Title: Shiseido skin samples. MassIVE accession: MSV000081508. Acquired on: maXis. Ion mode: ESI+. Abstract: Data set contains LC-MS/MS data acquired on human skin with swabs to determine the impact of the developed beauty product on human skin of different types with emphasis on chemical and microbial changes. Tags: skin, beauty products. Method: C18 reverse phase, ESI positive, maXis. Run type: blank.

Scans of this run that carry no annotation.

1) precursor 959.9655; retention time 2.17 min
{"ions": [[958.0205, 614], [926.8391, 284], [912.0081, 614], [874.4800, 398], [867.2862, 773], [838.6342, 318], [824.6538, 853], [776.4216, 966], [771.7276, 557], [766.8787, 886], [738.8336, 352], [720.6812, 716], [690.8525, 307], [689.0681, 784], [662.7298, 455], [638.6451, 716], [616.7223, 409], [610.2789, 364], [582.6890, 1000], [545.1779, 636], [496.0042, 477], [494.4818, 148], [493.1707, 989], [474.8714, 386], [445.9295, 466], [432.8204, 580], [335.1411, 500]]}

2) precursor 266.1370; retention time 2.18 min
{"ions": [[230.0595, 45], [225.1589, 66], [224.0948, 91], [224.0153, 61], [223.0856, 57], [219.0302, 53], [206.0729, 46], [205.1332, 66], [205.0451, 48], [204.0539, 63], [200.9358, 34], [199.0456, 48], [182.0549, 71], [181.1398, 41], [181.0402, 1000], [177.1268, 52], [164.0332, 61], [163.0297, 531], [162.0089, 37], [145.0905, 46], [145.0210, 70], [133.0187, 80], [86.9651, 36], [84.9590, 302]]}

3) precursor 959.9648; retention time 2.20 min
{"ions": [[959.9583, 1000], [958.0333, 233], [957.9685, 491], [862.8286, 171], [858.7167, 218], [858.0811, 353], [842.1323, 153], [834.9614, 218], [830.4161, 87], [811.3850, 204], [806.7013, 338], [736.2913, 458], [710.8319, 247], [698.6337, 116], [688.8198, 298], [535.0182, 69], [502.8035, 153], [484.7407, 236], [479.2996, 280], [295.1906, 146]]}

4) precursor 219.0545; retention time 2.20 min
{"ions": [[201.9767, 164], [197.0109, 82], [194.9910, 124], [181.0377, 211], [179.0249, 1000], [178.9896, 140], [176.9870, 244], [161.0159, 155], [159.1470, 204], [158.9770, 171], [158.1172, 67], [154.9586, 253], [153.0469, 291], [152.9689, 197], [152.0715, 62], [143.0025, 200], [137.0163, 250], [136.9497, 348], [84.9623, 204]]}

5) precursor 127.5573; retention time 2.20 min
{"ions": [[127.0900, 55], [127.0407, 1000]]}

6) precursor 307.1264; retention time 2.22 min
{"ions": [[305.2309, 373], [285.1087, 250], [285.0769, 273], [283.0909, 1000], [268.1841, 58], [266.1488, 327], [266.0984, 150], [266.0739, 162], [265.8445, 177], [265.0752, 473], [265.0283, 215], [254.1368, 169], [253.1375, 381], [249.1882, 200], [248.0721, 396], [247.0902, 296], [247.0668, 589], [242.1049, 339], [209.0343, 327], [195.0952, 285], [185.0655, 312], [181.1107, 431], [161.0047, 262], [157.1185, 96], [115.0057, 342], [107.0696, 373], [90.0711, 342]]}

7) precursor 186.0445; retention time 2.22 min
{"ions": [[181.0398, 653], [169.1282, 268], [165.0710, 701], [162.0055, 1000], [146.8882, 134], [143.9973, 606], [143.0719, 559], [141.0463, 465], [100.9963, 433], [95.0148, 764], [77.0066, 598]]}

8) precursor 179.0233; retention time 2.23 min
{"ions": [[179.0242, 1000], [175.9839, 66], [163.1297, 63], [163.0272, 484], [161.0111, 334], [160.9905, 31], [154.9624, 149], [152.9887, 105], [151.0967, 142], [146.0668, 82], [145.0178, 122], [139.0588, 178], [139.0372, 177], [136.9511, 114], [125.0400, 205], [124.1086, 147], [118.9449, 105], [116.0524, 185], [107.0700, 159], [105.0284, 47], [102.9832, 80], [97.9668, 73], [84.9602, 378]]}

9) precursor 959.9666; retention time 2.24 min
{"ions": [[959.9637, 1000], [957.9811, 203], [898.7095, 174], [849.8995, 184], [834.8547, 213], [828.7691, 110], [798.9100, 171], [745.7014, 145], [719.3560, 148], [659.0816, 135], [558.7690, 235], [512.1708, 203], [490.9193, 206], [467.0825, 116], [438.1591, 132], [391.1595, 152]]}

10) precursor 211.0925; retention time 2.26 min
{"ions": [[211.0929, 680], [195.2490, 56], [195.1697, 174], [193.1709, 277], [188.9727, 56], [179.0866, 146], [171.0605, 92], [169.0331, 86], [168.0818, 69], [165.1046, 167], [165.0610, 172], [163.0207, 137], [160.0813, 200], [157.0748, 140], [154.0585, 358], [150.0237, 272], [149.1019, 122], [148.0667, 238], [145.0136, 127], [139.0592, 294], [129.0456, 193], [126.9969, 1000], [111.1171, 247], [108.9867, 155], [99.0435, 253], [99.0069, 217], [81.0298, 157]]}

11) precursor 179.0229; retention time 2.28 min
{"ions": [[179.0193, 419], [169.0393, 187], [163.0594, 137], [163.0323, 539], [161.0107, 1000], [159.9668, 172], [151.0994, 259], [148.0686, 155], [144.0038, 135], [143.1140, 242], [143.0046, 628], [139.0364, 257], [133.0159, 132], [125.0118, 62], [117.9731, 140], [117.0889, 254], [97.0109, 257], [89.0595, 47]]}

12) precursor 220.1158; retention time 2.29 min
{"ions": [[201.0436, 137], [197.0178, 200], [191.0009, 101], [181.0386, 249], [180.1404, 131], [180.0196, 137], [179.1092, 146], [179.0224, 1000], [176.9807, 224], [172.1161, 129], [167.0950, 51], [163.0215, 260], [162.0177, 139], [161.0146, 966], [160.9774, 139], [152.9973, 171], [143.0035, 80], [129.9736, 135], [118.9453, 133], [84.9638, 110]]}

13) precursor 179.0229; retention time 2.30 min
{"ions": [[179.0229, 1000], [162.0204, 269], [161.0140, 483], [154.9637, 254], [153.1407, 246], [148.0715, 37], [143.0037, 159], [139.0559, 244], [137.0354, 244], [136.9570, 299], [120.9801, 154], [119.0289, 211], [102.9627, 107], [97.0282, 231], [97.0079, 239], [84.9619, 286]]}

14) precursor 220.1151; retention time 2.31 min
{"ions": [[204.0242, 71], [194.9882, 77], [193.0384, 57], [188.9784, 112], [180.1335, 119], [180.0269, 78], [179.0234, 1000], [178.0933, 124], [178.0025, 90], [177.2094, 74], [177.0984, 71], [172.1109, 75], [168.9859, 74], [167.0524, 117], [161.0150, 529], [159.0279, 75], [158.9785, 128], [148.0706, 139], [143.0022, 220], [140.9844, 105], [136.9567, 270], [136.0689, 74], [134.9837, 86], [118.9426, 135], [114.9865, 106], [106.0179, 82], [97.0615, 108], [84.9515, 101]]}

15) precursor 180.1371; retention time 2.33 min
{"ions": [[163.1310, 55], [163.0742, 218], [163.0286, 680], [162.0129, 260], [161.0183, 240], [157.0751, 569], [154.9614, 240], [149.0651, 265], [148.0691, 260], [139.0595, 732], [137.0387, 298], [120.9826, 196], [118.9403, 284], [115.0037, 105], [102.9625, 135], [97.0078, 1000], [85.9627, 182], [84.9589, 754], [79.0058, 437]]}

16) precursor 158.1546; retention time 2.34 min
{"ions": [[158.1531, 1000], [141.1264, 77], [133.0123, 96], [125.0532, 118], [121.1031, 126], [116.0480, 71], [115.0054, 113], [113.9640, 66], [97.0977, 89], [97.0268, 86], [87.0247, 96]]}

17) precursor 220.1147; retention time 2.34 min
{"ions": [[197.0069, 172], [194.9910, 311], [181.0602, 231], [180.1378, 229], [179.0247, 1000], [176.9794, 267], [161.0135, 842], [160.0485, 146], [149.0701, 205], [143.0020, 153], [141.9610, 297], [136.9522, 92], [133.0169, 245], [118.9454, 288], [116.0667, 71], [114.9750, 290], [100.9353, 149]]}

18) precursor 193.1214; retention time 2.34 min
{"ions": [[193.1247, 1000], [188.0224, 388], [168.0273, 440], [167.0559, 224], [163.0358, 358], [153.0398, 228], [150.0172, 121], [135.1196, 461], [133.0177, 483]]}

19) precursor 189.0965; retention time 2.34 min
{"ions": [[185.0038, 485], [171.1378, 1000], [167.0577, 503], [157.0682, 174], [148.0636, 629], [139.1236, 503], [134.9752, 527], [134.9406, 473], [133.0165, 371], [126.0961, 551], [123.0235, 605], [92.9514, 599], [79.0032, 599]]}

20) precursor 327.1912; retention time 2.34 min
{"ions": [[325.1476, 224], [310.2167, 285], [287.1171, 152], [286.1588, 183], [285.1540, 390], [285.1093, 146], [283.0894, 486], [265.0803, 231], [261.1094, 135], [257.0940, 170], [253.0846, 207], [251.0059, 224], [243.1010, 1000], [243.0168, 161], [241.1042, 695], [229.1648, 174], [227.1524, 144], [219.0702, 139], [212.1050, 222], [207.0725, 157], [203.9166, 255], [203.0646, 174], [195.1036, 244], [193.0108, 135], [174.0006, 196], [158.9628, 168], [151.0722, 207], [97.1020, 198]]}

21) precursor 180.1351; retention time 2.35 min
{"ions": [[168.9823, 157], [163.0295, 340], [161.0080, 201], [157.9786, 129], [157.0689, 439], [154.9627, 176], [150.0479, 238], [149.0105, 62], [145.0148, 187], [143.0045, 330], [141.0880, 164], [139.9623, 245], [139.0565, 1000], [139.0331, 173], [136.9520, 139], [121.0330, 62], [116.0003, 176], [105.0541, 141], [104.9678, 109], [97.0077, 282], [84.9610, 215]]}

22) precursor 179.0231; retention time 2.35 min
{"ions": [[179.0236, 941], [163.0293, 369], [161.0090, 667], [157.0727, 387], [146.0643, 423], [145.0169, 383], [139.0582, 315], [137.0374, 162], [116.0006, 585], [105.0317, 369], [97.0077, 288], [84.9595, 1000]]}

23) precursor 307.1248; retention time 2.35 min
{"ions": [[307.1290, 276], [305.1707, 140], [291.1510, 103], [290.2870, 138], [289.2711, 121], [283.0892, 518], [270.2432, 138], [267.2277, 294], [267.0728, 84], [266.0772, 171], [265.0804, 1000], [264.0991, 128], [255.0889, 140], [251.0488, 217], [229.0790, 104], [229.0546, 257], [229.0333, 185], [223.0255, 79], [222.1950, 161], [219.0539, 103], [209.0269, 123], [195.0977, 128], [193.1191, 168], [181.0383, 128], [180.9808, 82], [177.0890, 175], [171.0147, 119], [101.0620, 163]]}

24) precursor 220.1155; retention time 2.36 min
{"ions": [[213.0244, 112], [203.0571, 105], [202.1569, 61], [198.0149, 58], [197.0243, 106], [197.0086, 69], [195.0436, 52], [194.9963, 89], [181.0307, 88], [179.0241, 1000], [177.0932, 83], [176.9763, 46], [175.0836, 69], [172.1199, 78], [161.0137, 491], [160.9885, 86], [158.0563, 101], [157.0682, 122], [154.9702, 105], [148.0678, 122], [143.1089, 105], [143.0012, 407], [138.9910, 94], [137.0342, 146], [136.9537, 404], [130.0478, 74], [117.0386, 106], [84.9568, 112]]}

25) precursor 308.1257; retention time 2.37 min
{"ions": [[306.1360, 293], [290.1818, 318], [289.2850, 446], [289.1741, 207], [285.0894, 211], [283.0833, 488], [274.8964, 293], [268.0763, 368], [267.2066, 434], [265.0766, 1000], [255.0935, 343], [251.0990, 496], [247.0675, 244], [229.0539, 360], [226.0136, 285], [223.1156, 372], [223.0186, 434], [211.1200, 343], [208.9608, 227], [207.0275, 264], [202.0637, 277], [195.1304, 186], [193.0491, 269], [191.0616, 281], [179.0439, 298], [171.0192, 364], [159.0385, 409], [119.0821, 434]]}

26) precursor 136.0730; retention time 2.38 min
{"ions": [[136.0730, 1000], [116.0453, 231], [107.0884, 224]]}

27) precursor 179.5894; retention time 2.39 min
{"ions": [[176.2106, 66], [169.0368, 37], [163.1415, 163], [163.1158, 40], [163.0299, 724], [161.0082, 234], [152.1107, 234], [145.0175, 161], [143.0089, 130], [139.0331, 192], [136.9532, 157], [133.0860, 157], [122.0637, 154], [121.1205, 146], [121.0335, 119], [118.9516, 106], [118.9413, 93], [102.9708, 176], [97.0067, 548], [84.9588, 1000], [78.9990, 134]]}

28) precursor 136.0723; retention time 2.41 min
{"ions": [[136.0724, 1000], [135.0431, 95]]}

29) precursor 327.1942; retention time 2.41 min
{"ions": [[327.1960, 97], [311.2113, 101], [309.2440, 138], [301.1369, 114], [300.1385, 108], [287.1154, 96], [287.0508, 127], [286.1552, 171], [285.1471, 333], [285.0828, 125], [283.0854, 114], [270.1590, 118], [269.0666, 106], [267.2305, 186], [267.0674, 108], [266.0300, 98], [265.0786, 98], [261.1152, 178], [259.0822, 94], [243.0997, 1000], [242.1079, 144], [241.1006, 414], [209.1574, 124], [197.0304, 107], [175.0006, 234], [173.0145, 169], [156.9878, 107], [145.9971, 113]]}

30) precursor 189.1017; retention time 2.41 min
{"ions": [[171.1402, 942], [167.0196, 279], [148.0842, 802], [147.0824, 988], [146.0467, 209], [136.9275, 1000], [134.0630, 558]]}

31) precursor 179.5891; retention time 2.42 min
{"ions": [[163.0284, 573], [162.0312, 269], [161.1347, 358], [161.1146, 169], [161.0135, 390], [145.0946, 201], [145.0184, 447], [144.0075, 206], [142.0844, 232], [139.0544, 762], [138.9931, 341], [137.0400, 160], [136.9483, 163], [133.0140, 143], [121.1233, 384], [120.9838, 387], [102.9694, 252], [97.0065, 1000], [91.0597, 49], [84.9598, 524]]}

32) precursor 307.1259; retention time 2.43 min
{"ions": [[305.1758, 149], [295.2526, 202], [289.2820, 192], [289.1892, 204], [283.0855, 1000], [267.0759, 145], [265.0734, 704], [263.1545, 235], [263.1108, 167], [263.0837, 161], [257.1433, 163], [255.1046, 212], [249.0647, 145], [248.1289, 161], [247.1115, 200], [247.0608, 171], [223.0462, 222], [205.0756, 210], [186.9983, 194], [180.9892, 278], [176.0682, 149], [175.0461, 151], [166.9298, 214], [162.0654, 241], [135.0804, 159], [107.0734, 169], [100.9930, 247], [99.0459, 280]]}

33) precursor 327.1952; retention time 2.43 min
{"ions": [[325.2781, 394], [325.1956, 183], [316.0980, 119], [311.2086, 156], [287.0775, 106], [285.2085, 178], [285.1653, 111], [285.1442, 151], [284.1447, 111], [283.0915, 306], [269.0281, 116], [262.1164, 104], [261.1126, 155], [245.1248, 154], [244.1040, 278], [243.0992, 829], [241.1052, 1000], [237.0711, 106], [227.0856, 118], [226.1409, 146], [225.0871, 175], [207.1500, 128], [193.0076, 108], [175.0008, 116], [173.0152, 152], [161.0626, 152], [156.1375, 127], [139.9904, 126]]}

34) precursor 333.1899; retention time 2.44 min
{"ions": [[333.1890, 1000], [331.2304, 152], [331.2050, 247], [310.2041, 124], [276.6923, 168], [275.2628, 162], [274.9930, 113], [274.0853, 134], [273.1000, 104], [269.1154, 115], [251.0686, 167], [250.9555, 112], [250.9330, 170], [250.0666, 104], [249.1008, 116], [249.0250, 274], [248.0111, 110], [247.0679, 109], [226.1540, 168], [225.1477, 113], [225.0864, 124], [225.0389, 102], [221.0388, 120], [181.0440, 141], [171.0274, 124], [156.9713, 113], [149.0612, 105], [84.9614, 170]]}

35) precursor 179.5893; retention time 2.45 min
{"ions": [[163.0461, 174], [163.0270, 386], [161.0128, 1000], [143.0003, 116], [139.0519, 375], [137.0141, 55], [136.9521, 252], [121.1263, 195], [120.9780, 122], [97.0342, 229], [97.0074, 957], [84.9606, 402]]}

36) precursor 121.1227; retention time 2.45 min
{"ions": [[121.1216, 908], [104.9060, 47], [103.1100, 1000], [102.9737, 131], [85.0984, 113], [84.9587, 374], [79.1144, 76], [79.0735, 413]]}

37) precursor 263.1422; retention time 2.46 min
{"ions": [[261.1344, 89], [253.0853, 85], [246.0711, 93], [245.0303, 66], [229.1285, 68], [227.0859, 79], [224.0958, 73], [221.0679, 190], [221.0410, 71], [205.0649, 49], [203.0358, 73], [191.0862, 91], [191.0437, 72], [181.0388, 522], [180.0234, 103], [179.0239, 1000], [178.9909, 120], [177.9793, 63], [175.1606, 91], [163.0262, 154], [161.0103, 329], [146.0653, 140], [145.0157, 53], [142.9990, 142], [141.9622, 75], [130.9811, 72], [102.9669, 50], [84.9588, 151]]}

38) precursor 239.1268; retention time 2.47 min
{"ions": [[239.1291, 1000], [237.1463, 132], [237.0807, 155], [235.0194, 187], [234.0591, 94], [226.9678, 157], [221.1691, 104], [221.1039, 167], [220.0289, 171], [203.1472, 118], [200.1017, 536], [198.0866, 98], [193.0842, 179], [180.1359, 132], [172.1102, 145], [158.0506, 212], [157.0816, 116], [152.9986, 287], [138.0648, 194], [137.0222, 193]]}

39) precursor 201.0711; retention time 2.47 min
{"ions": [[201.0730, 1000], [193.0808, 121], [192.0962, 178], [185.1178, 199], [183.1738, 101], [183.1371, 204], [179.0217, 149], [178.9972, 158], [178.0785, 224], [175.9843, 252], [161.0155, 149], [159.9694, 130], [136.9557, 169]]}

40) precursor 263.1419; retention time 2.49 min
{"ions": [[248.1750, 132], [247.1821, 145], [244.1431, 53], [244.1153, 179], [235.0573, 123], [227.1617, 218], [222.1489, 189], [222.0870, 112], [221.1127, 145], [221.0674, 222], [209.1027, 79], [209.0532, 176], [203.0256, 130], [195.0357, 108], [181.0425, 883], [180.0285, 137], [179.0224, 1000], [176.0206, 211], [167.1446, 92], [163.0257, 603], [161.0126, 505], [144.0071, 214], [133.0302, 126], [128.0793, 189], [115.0020, 60], [84.9577, 310]]}

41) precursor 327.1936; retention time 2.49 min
{"ions": [[325.3035, 208], [325.2020, 238], [325.1558, 125], [311.1759, 134], [285.1503, 183], [283.0911, 192], [270.9207, 120], [267.1975, 127], [267.1196, 99], [267.0779, 188], [266.9301, 134], [265.0779, 109], [261.1117, 320], [260.9654, 144], [254.1494, 199], [244.1196, 113], [243.1068, 1000], [242.0965, 227], [241.1037, 555], [240.1457, 136], [235.1662, 150], [233.0854, 180], [228.9667, 141], [221.0571, 109], [219.1355, 155], [171.1390, 148], [164.9680, 181], [127.0980, 153]]}

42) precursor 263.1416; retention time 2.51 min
{"ions": [[255.0884, 161], [229.1299, 295], [221.1813, 154], [220.0300, 177], [205.0370, 194], [203.0603, 181], [200.1017, 187], [199.0515, 225], [197.0374, 177], [181.0390, 1000], [179.0230, 592], [178.9785, 255], [176.9812, 150], [173.0871, 216], [163.0215, 194], [162.0204, 165], [161.0150, 371], [160.9697, 149], [144.0016, 177], [143.0019, 246], [141.9608, 250], [124.0398, 219], [118.9418, 152], [115.0754, 168], [113.1304, 141], [107.0012, 246], [99.1188, 187], [84.9607, 491]]}

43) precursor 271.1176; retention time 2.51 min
{"ions": [[271.1152, 1000], [269.1072, 220], [255.1069, 273], [253.1775, 141], [251.1966, 176], [249.0262, 58], [237.1484, 493], [229.0294, 270], [219.9332, 171], [218.0300, 231], [213.1100, 355], [212.1336, 132], [210.1865, 99], [209.1480, 193], [204.9424, 182], [191.9938, 154], [181.1287, 267], [175.1080, 259], [169.0397, 457], [167.0011, 154], [161.0427, 237], [152.1524, 215], [152.0217, 289], [145.0780, 94], [145.0054, 185], [126.9953, 350], [109.1010, 284], [95.0489, 193]]}

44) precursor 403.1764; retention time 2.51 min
{"ions": [[401.2100, 272], [366.1356, 176], [351.2157, 182], [343.2530, 173], [343.1214, 347], [340.1490, 130], [331.2112, 313], [321.0923, 281], [303.0751, 219], [301.0688, 1000], [300.0999, 146], [299.0554, 206], [296.1083, 142], [283.0607, 326], [271.1341, 125], [250.1012, 166], [235.0856, 126], [233.9698, 125], [232.9719, 164], [229.0755, 142], [216.9789, 210], [216.9642, 135], [214.9611, 240], [198.9655, 128], [191.9765, 199], [180.9620, 167], [150.9534, 166], [78.0153, 214]]}

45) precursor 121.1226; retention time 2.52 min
{"ions": [[121.1234, 998], [103.1116, 1000], [84.9606, 130], [79.0764, 202]]}

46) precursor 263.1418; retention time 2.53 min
{"ions": [[221.0665, 214], [217.0672, 55], [210.1596, 59], [209.1054, 63], [207.1396, 75], [205.0794, 77], [203.0595, 91], [203.0331, 54], [199.0637, 76], [197.0160, 66], [191.1407, 54], [189.0398, 62], [187.0012, 64], [181.0663, 75], [181.0380, 1000], [180.0169, 55], [179.0219, 727], [176.9837, 57], [165.0875, 57], [163.0301, 153], [162.9203, 57], [161.0133, 250], [159.9794, 64], [157.0011, 60], [145.0234, 114], [143.0000, 149], [120.9781, 50], [84.9636, 81]]}

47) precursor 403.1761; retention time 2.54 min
{"ions": [[374.9101, 139], [369.2030, 123], [359.2174, 128], [354.1196, 123], [352.1275, 132], [346.1101, 121], [344.2029, 144], [343.1261, 520], [331.1945, 146], [330.1115, 116], [322.9226, 130], [321.0850, 142], [304.0681, 125], [302.0749, 477], [301.0682, 1000], [285.0462, 142], [283.0563, 224], [265.0524, 173], [253.1447, 238], [239.1258, 149], [237.1457, 169], [232.9763, 397], [221.9271, 125], [220.9438, 130], [217.9719, 125], [217.0278, 174], [216.9807, 182], [216.9639, 185]]}

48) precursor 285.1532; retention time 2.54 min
{"ions": [[285.1567, 182], [283.1523, 134], [283.1208, 173], [283.0930, 180], [283.0547, 151], [269.1178, 165], [267.2658, 250], [266.1452, 136], [263.1469, 175], [251.1627, 165], [246.1154, 136], [244.1066, 150], [243.1023, 1000], [241.0915, 173], [237.0905, 168], [205.0791, 228], [203.0024, 138], [201.0620, 277], [200.0963, 136], [192.9943, 146], [191.0982, 162], [181.0375, 145], [167.9978, 179], [151.0716, 133], [129.0505, 151], [111.1199, 143], [84.9632, 219], [84.0903, 168]]}

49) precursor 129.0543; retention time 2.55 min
{"ions": [[129.1248, 50], [129.0505, 1000], [128.9458, 52], [128.0830, 286]]}

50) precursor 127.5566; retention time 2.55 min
{"ions": [[114.0452, 1000], [109.1011, 441]]}

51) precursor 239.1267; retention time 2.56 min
{"ions": [[239.1275, 1000], [223.1324, 104], [221.0760, 89], [220.1124, 114], [219.0882, 99], [205.1225, 111], [205.0117, 30], [203.0023, 136], [200.0996, 477], [199.1219, 149], [197.9994, 119], [191.0952, 161], [184.9587, 199], [179.1030, 236], [178.0940, 129], [175.0492, 188], [167.0621, 159], [161.0125, 233], [158.0478, 164], [157.0880, 50], [153.0008, 151], [137.9537, 101], [121.1163, 146]]}
